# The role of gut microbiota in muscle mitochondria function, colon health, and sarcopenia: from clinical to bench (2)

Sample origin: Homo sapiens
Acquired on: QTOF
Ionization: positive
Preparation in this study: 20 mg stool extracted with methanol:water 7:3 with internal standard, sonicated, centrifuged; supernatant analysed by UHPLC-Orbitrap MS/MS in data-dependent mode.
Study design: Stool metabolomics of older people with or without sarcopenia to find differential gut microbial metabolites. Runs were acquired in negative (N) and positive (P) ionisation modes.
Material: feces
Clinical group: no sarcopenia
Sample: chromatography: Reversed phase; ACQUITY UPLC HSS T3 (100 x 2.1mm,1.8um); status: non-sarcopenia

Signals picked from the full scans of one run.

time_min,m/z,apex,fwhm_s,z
7.29,376.3,5.0e2,4,-
7.30,390.4,7.7e2,5,-
7.30,251.2,4.4e2,28,-
7.30,237.2,2.6e2,7,-
7.31,288.3,1.4e3,2,-
7.31,475.3,7.8e2,4,-
7.31,275.2,7.6e2,3,-
7.31,445.2,6.8e2,3,-
7.31,263.0,5.2e2,11,-
7.31,547.3,4.1e2,9,-
7.31,353.2,2.4e2,4,-
7.32,569.2,5.6e2,4,-
7.32,105.0,5.4e2,104,-
7.34,288.3,1.4e3,3,-
7.34,392.3,8.2e2,3,-
7.34,414.3,5.0e2,2,-
7.34,356.3,4.8e2,2,-
7.34,374.3,4.3e2,2,-
7.34,108.0,4.2e2,6,-
7.34,525.2,4.1e2,2,-
7.34,81.1,3.0e2,5,-
7.34,181.0,1.2e3,130,-
7.34,432.2,9.4e2,3,-
7.34,119.1,9.0e2,3,-
7.34,291.2,5.9e2,8,-
7.35,437.2,1.9e3,3,1
7.35,453.2,5.8e2,2,-
7.35,337.2,3.1e2,4,-
7.36,627.2,4.1e2,2,-
7.36,307.2,3.7e2,8,-
7.37,515.2,7.7e2,3,-
7.37,159.0,3.1e2,5,-
7.38,718.3,1.1e3,4,1
7.38,629.2,4.7e2,2,-
7.39,720.3,3.6e2,4,-
7.41,135.0,8.8e2,4,-
7.41,443.3,4.4e2,2,-
7.42,115.1,9.0e2,3,-
7.42,384.1,5.3e2,2,-
7.42,298.1,3.9e2,2,-
7.44,547.2,8.3e2,4,-
7.44,567.2,7.3e2,2,-
7.44,503.2,4.4e2,3,-
7.44,310.1,3.1e2,4,-
7.45,491.3,3.2e2,8,-
7.46,629.2,1.4e3,2,1
7.47,337.2,4.0e2,3,-
7.48,332.2,3.8e2,2,-
7.49,410.3,1.1e3,6,1
7.49,251.2,4.3e2,10,-
7.49,448.2,2.1e3,3,1
7.49,360.1,1.4e3,2,1
7.49,313.1,7.8e2,2,-
7.49,488.1,7.8e2,2,-
7.49,281.2,4.8e2,5,-
7.50,581.2,7.1e2,4,1
7.50,309.2,4.1e2,5,-
7.50,163.1,3.9e2,5,-
7.50,297.2,3.5e2,3,-
7.51,320.1,9.9e2,3,-
7.51,158.0,4.4e2,70,-
7.51,311.2,3.7e2,6,-
7.51,263.0,3.7e2,4,-
7.51,328.2,3.6e2,7,-
7.51,583.3,3.3e2,3,-
7.51,346.3,3.2e2,6,-
7.52,567.2,1.4e3,3,1
7.52,545.2,8.4e2,3,-
7.52,338.1,7.9e2,3,-
7.53,269.2,7.0e2,8,-
7.53,447.3,3.5e2,9,-
7.53,595.3,7.2e2,9,-
7.53,295.2,5.5e2,11,-
7.53,545.3,4.3e2,2,-
7.53,495.3,4.1e2,6,-
7.53,201.1,4.0e2,2,-
7.53,321.2,3.0e2,4,-
7.54,300.3,1.3e3,3,-
7.54,519.3,1.1e3,4,-
7.54,517.3,8.0e2,5,-
7.54,535.3,5.9e2,4,-
7.54,449.3,4.6e2,14,-
7.54,521.3,4.1e2,3,-
7.54,533.3,3.9e2,5,-
7.54,451.3,3.7e2,5,-
7.54,475.3,3.4e2,10,-
7.55,473.3,6.9e2,8,-
7.55,282.3,6.8e2,3,-
7.55,375.3,6.1e2,3,-
7.55,489.3,4.0e2,5,-
7.55,493.3,3.9e2,8,-
7.55,529.9,3.4e2,10,-
7.56,675.5,3.6e2,2,-
7.56,477.3,3.1e2,5,-
7.57,434.3,3.6e2,2,-
7.58,751.5,2.0e3,2,1
7.58,432.2,1.1e3,4,1
7.58,768.5,7.4e2,2,-
7.58,421.3,7.4e2,3,-
7.58,371.3,7.2e2,3,-
